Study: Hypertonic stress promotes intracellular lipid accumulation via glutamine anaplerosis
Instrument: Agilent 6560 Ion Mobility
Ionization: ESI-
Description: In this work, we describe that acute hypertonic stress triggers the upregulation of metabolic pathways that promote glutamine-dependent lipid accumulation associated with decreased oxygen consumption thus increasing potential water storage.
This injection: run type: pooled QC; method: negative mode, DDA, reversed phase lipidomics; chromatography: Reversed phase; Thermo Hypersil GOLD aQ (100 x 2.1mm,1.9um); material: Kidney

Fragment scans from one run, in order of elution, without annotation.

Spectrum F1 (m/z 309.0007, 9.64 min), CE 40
[104.1002, 6]; [128.0063, 96]; [128.9969, 100]; [148.9478, 8]; [151.0402, 7]; [154.9881, 23]; [187.2375, 8]; [191.7782, 23]; [194.9637, 44]; [207.9171, 8]; [209.0269, 93]; [219.1178, 7]; [224.7477, 7]; [300.2633, 7]

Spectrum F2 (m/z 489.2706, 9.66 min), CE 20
[125.0592, 71]; [135.0016, 73]; [143.0697, 48]; [285.9912, 72]; [286.9897, 63]; [308.9891, 49]; [310.0002, 52]; [314.9813, 66]; [322.9888, 65]; [345.0400, 100]; [356.2614, 60]; [453.3570, 68]; [470.0792, 85]; [489.2674, 54]

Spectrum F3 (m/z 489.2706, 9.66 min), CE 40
[112.9865, 96]; [142.0111, 56]; [170.9903, 89]; [205.1619, 53]; [216.9772, 66]; [241.9930, 81]; [244.9851, 40]; [292.9968, 100]; [296.9925, 69]; [304.9996, 89]; [330.9773, 72]; [340.9841, 93]; [389.4174, 43]; [409.3168, 43]

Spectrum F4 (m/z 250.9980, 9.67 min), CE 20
[101.0019, 6]; [134.1665, 8]; [165.0584, 49]; [167.0116, 7]; [170.8328, 28]; [170.9252, 6]; [171.0027, 10]; [179.1023, 6]; [189.0545, 12]; [204.1292, 8]; [210.9786, 54]; [211.0063, 8]; [216.9463, 6]; [230.9887, 100]

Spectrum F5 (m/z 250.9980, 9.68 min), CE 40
[112.9022, 4]; [118.8941, 4]; [140.9960, 100]; [145.9773, 4]; [146.0277, 9]; [154.1021, 6]; [163.1743, 12]; [198.0278, 49]; [208.7549, 7]; [236.9916, 4]; [238.2727, 6]; [240.1439, 5]; [243.2085, 6]; [247.0351, 12]

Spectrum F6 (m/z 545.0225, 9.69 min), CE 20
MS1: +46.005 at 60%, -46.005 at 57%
[111.0799, 45]; [112.9854, 100]; [140.0696, 30]; [183.0241, 41]; [196.9833, 45]; [233.0216, 34]; [237.0361, 38]; [248.9951, 31]; [288.9897, 33]; [357.0177, 40]; [376.9831, 47]; [396.9861, 36]; [465.0154, 38]; [485.2710, 32]

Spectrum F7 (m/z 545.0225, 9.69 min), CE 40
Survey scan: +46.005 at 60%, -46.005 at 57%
[141.0916, 57]; [147.0061, 100]; [150.9978, 51]; [230.9921, 78]; [234.9951, 56]; [246.9958, 63]; [263.0007, 60]; [266.9800, 71]; [267.0023, 73]; [302.9834, 87]; [314.9820, 59]; [355.9872, 60]; [356.9528, 51]; [380.9736, 78]

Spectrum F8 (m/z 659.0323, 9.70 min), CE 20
[183.0049, 100]; [254.9833, 70]; [279.0457, 69]; [286.9915, 74]; [367.0529, 77]; [397.0094, 95]; [409.0304, 54]; [434.9987, 84]; [436.9808, 59]; [455.0193, 71]; [475.0029, 70]; [485.0008, 79]; [519.0513, 75]; [659.0301, 88]

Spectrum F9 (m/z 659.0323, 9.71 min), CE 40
[116.9959, 54]; [190.9862, 53]; [229.9963, 65]; [248.9686, 63]; [264.9854, 86]; [265.2168, 83]; [266.9917, 68]; [295.9898, 83]; [297.2766, 56]; [325.9933, 54]; [328.9801, 78]; [379.0073, 100]; [400.9792, 54]; [435.0083, 55]

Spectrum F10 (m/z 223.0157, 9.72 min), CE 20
[106.9936, 100]; [111.0036, 65]; [120.0340, 6]; [132.9876, 60]; [136.8213, 6]; [147.9667, 5]; [173.0316, 6]; [177.0904, 5]; [183.1027, 4]; [187.1519, 6]; [193.1348, 7]; [199.0694, 6]; [209.8816, 4]; [215.1781, 4]

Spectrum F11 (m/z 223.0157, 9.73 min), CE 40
[100.9845, 11]; [104.9937, 100]; [129.9555, 9]; [146.9703, 12]; [154.9638, 20]; [156.0199, 10]; [161.9931, 8]; [166.2174, 6]; [174.9715, 17]; [189.2075, 6]; [195.1597, 14]; [195.8500, 12]; [211.1023, 8]; [221.0158, 6]

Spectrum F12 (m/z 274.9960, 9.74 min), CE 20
[118.1030, 8]; [140.1063, 5]; [142.1757, 5]; [145.0421, 7]; [145.8807, 5]; [160.9987, 47]; [166.8588, 9]; [168.9582, 10]; [178.9820, 64]; [179.0094, 8]; [199.8797, 6]; [214.9858, 100]; [246.9983, 56]; [266.3209, 7]

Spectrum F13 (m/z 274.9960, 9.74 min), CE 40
[116.9985, 18]; [117.0174, 66]; [132.9856, 27]; [142.9917, 54]; [166.9307, 7]; [168.9884, 100]; [169.0384, 5]; [170.0355, 5]; [187.9168, 20]; [202.9636, 5]; [207.0254, 5]; [209.7708, 7]; [211.8961, 6]; [224.9093, 18]

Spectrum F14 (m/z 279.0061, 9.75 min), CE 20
[115.9330, 8]; [132.0200, 7]; [135.0416, 18]; [141.0297, 9]; [145.0098, 100]; [155.0096, 73]; [182.9848, 34]; [183.9788, 18]; [191.9239, 6]; [216.2453, 8]; [219.2310, 16]; [238.0366, 6]; [239.2666, 9]; [259.9770, 9]

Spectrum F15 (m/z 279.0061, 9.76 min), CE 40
[113.9946, 11]; [123.1199, 11]; [130.9960, 16]; [143.1307, 9]; [168.9900, 22]; [169.0037, 40]; [190.9827, 58]; [209.9118, 15]; [209.9370, 10]; [214.1745, 12]; [216.8752, 100]; [232.0191, 12]; [237.8489, 15]; [261.1996, 10]

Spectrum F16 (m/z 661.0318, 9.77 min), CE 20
[112.9845, 90]; [173.0042, 54]; [219.0039, 38]; [231.0044, 60]; [314.9873, 44]; [351.0648, 37]; [376.9779, 35]; [400.9988, 46]; [411.0064, 34]; [452.9842, 46]; [476.9687, 49]; [488.9907, 49]; [496.9987, 100]; [561.0100, 49]

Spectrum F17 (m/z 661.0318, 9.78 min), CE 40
[169.0085, 89]; [202.9945, 91]; [204.9846, 68]; [311.0038, 79]; [329.0085, 68]; [356.9885, 73]; [367.9870, 68]; [388.9796, 72]; [398.9937, 61]; [417.0106, 82]; [436.9879, 100]; [450.9766, 62]; [456.9911, 80]; [476.8883, 89]

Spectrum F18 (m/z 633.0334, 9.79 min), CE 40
[173.9989, 67]; [207.0020, 78]; [213.0777, 100]; [224.9745, 56]; [229.0067, 70]; [232.9805, 91]; [296.9778, 96]; [332.9929, 80]; [338.9832, 58]; [361.0232, 80]; [387.0069, 56]; [428.9862, 78]; [445.0093, 70]; [522.3665, 67]

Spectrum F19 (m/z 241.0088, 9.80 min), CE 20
[102.9064, 6]; [131.9568, 5]; [133.0294, 66]; [143.9388, 6]; [160.1771, 5]; [162.0350, 7]; [174.1723, 6]; [176.8206, 6]; [180.8094, 5]; [185.2133, 6]; [191.1973, 6]; [220.9828, 100]; [221.0416, 16]; [226.7641, 9]

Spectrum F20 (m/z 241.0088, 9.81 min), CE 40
[119.0048, 50]; [126.1590, 74]; [127.1079, 49]; [144.8802, 89]; [144.9542, 65]; [151.1000, 58]; [155.8897, 49]; [169.0079, 49]; [175.0498, 100]; [195.0140, 65]; [198.9469, 59]; [207.9516, 73]; [209.2575, 57]; [235.8038, 76]

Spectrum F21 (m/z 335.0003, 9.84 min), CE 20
[153.0121, 7]; [159.0038, 66]; [159.1272, 13]; [226.9788, 67]; [236.9909, 46]; [239.1080, 100]; [264.2766, 8]; [270.2845, 8]; [283.8604, 19]; [294.9770, 74]; [300.0886, 12]; [301.7112, 8]; [325.1790, 21]; [326.7147, 9]

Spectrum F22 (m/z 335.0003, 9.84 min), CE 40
[104.9955, 51]; [107.9960, 100]; [153.0336, 20]; [154.9872, 52]; [157.8553, 7]; [183.7761, 7]; [200.2574, 7]; [212.9247, 9]; [236.8687, 15]; [242.9375, 7]; [320.9276, 9]; [321.6942, 9]; [327.7335, 7]; [331.2613, 7]

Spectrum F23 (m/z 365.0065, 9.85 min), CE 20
[116.9942, 69]; [133.0411, 75]; [152.9972, 65]; [161.0196, 51]; [205.0002, 94]; [214.9919, 66]; [221.0009, 70]; [253.0124, 100]; [278.9816, 43]; [285.0222, 30]; [304.9832, 47]; [306.9903, 33]; [318.8947, 59]; [344.9788, 87]

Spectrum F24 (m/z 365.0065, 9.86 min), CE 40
[110.9084, 48]; [111.0011, 20]; [116.9946, 60]; [122.0000, 44]; [123.9945, 59]; [140.9958, 100]; [152.9909, 76]; [173.0024, 65]; [197.0013, 46]; [203.9824, 69]; [204.9847, 51]; [218.9824, 45]; [234.7991, 17]; [296.2416, 23]

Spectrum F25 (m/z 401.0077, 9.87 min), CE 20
[108.9912, 87]; [113.0592, 83]; [121.0671, 98]; [155.1053, 60]; [194.9852, 58]; [233.0057, 77]; [237.0081, 63]; [245.0028, 63]; [252.9613, 49]; [268.9993, 74]; [276.9900, 99]; [296.9965, 98]; [317.0001, 90]; [340.9995, 100]

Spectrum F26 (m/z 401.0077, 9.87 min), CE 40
[116.9953, 31]; [128.9967, 57]; [158.0026, 100]; [176.9955, 21]; [178.9913, 46]; [180.9123, 9]; [180.9825, 88]; [192.8201, 69]; [194.8240, 14]; [214.9941, 68]; [228.9895, 23]; [243.9958, 56]; [302.3267, 28]; [356.4243, 10]

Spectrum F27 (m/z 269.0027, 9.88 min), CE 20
[113.8499, 10]; [116.9921, 52]; [128.0640, 7]; [143.9305, 5]; [153.8518, 10]; [165.0140, 18]; [182.9863, 100]; [194.8830, 6]; [198.9885, 32]; [207.1763, 30]; [225.1806, 33]; [228.9844, 35]; [229.0028, 44]; [230.2277, 8]

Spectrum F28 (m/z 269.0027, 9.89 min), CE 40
[116.9927, 63]; [122.8539, 8]; [143.1266, 9]; [146.9914, 10]; [178.9916, 100]; [179.8057, 15]; [192.0974, 14]; [194.2380, 11]; [198.8194, 7]; [222.1906, 11]; [228.8683, 11]; [251.1339, 14]; [259.2591, 8]; [266.0543, 8]

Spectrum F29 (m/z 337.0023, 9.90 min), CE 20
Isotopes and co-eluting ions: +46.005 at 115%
[101.9904, 100]; [113.9948, 41]; [116.9952, 42]; [146.9855, 76]; [173.0182, 64]; [182.9865, 100]; [193.0090, 48]; [204.9915, 41]; [206.0227, 68]; [232.9891, 77]; [233.0042, 42]; [256.9862, 88]; [276.9920, 52]; [307.1095, 32]

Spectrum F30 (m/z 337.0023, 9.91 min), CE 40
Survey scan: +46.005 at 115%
[116.9947, 74]; [140.9917, 26]; [143.0097, 41]; [164.9922, 20]; [170.1579, 22]; [172.9992, 85]; [180.9934, 100]; [216.9877, 60]; [244.1966, 15]; [260.2452, 46]; [295.1211, 34]; [301.2476, 13]; [310.8626, 24]; [326.3943, 11]
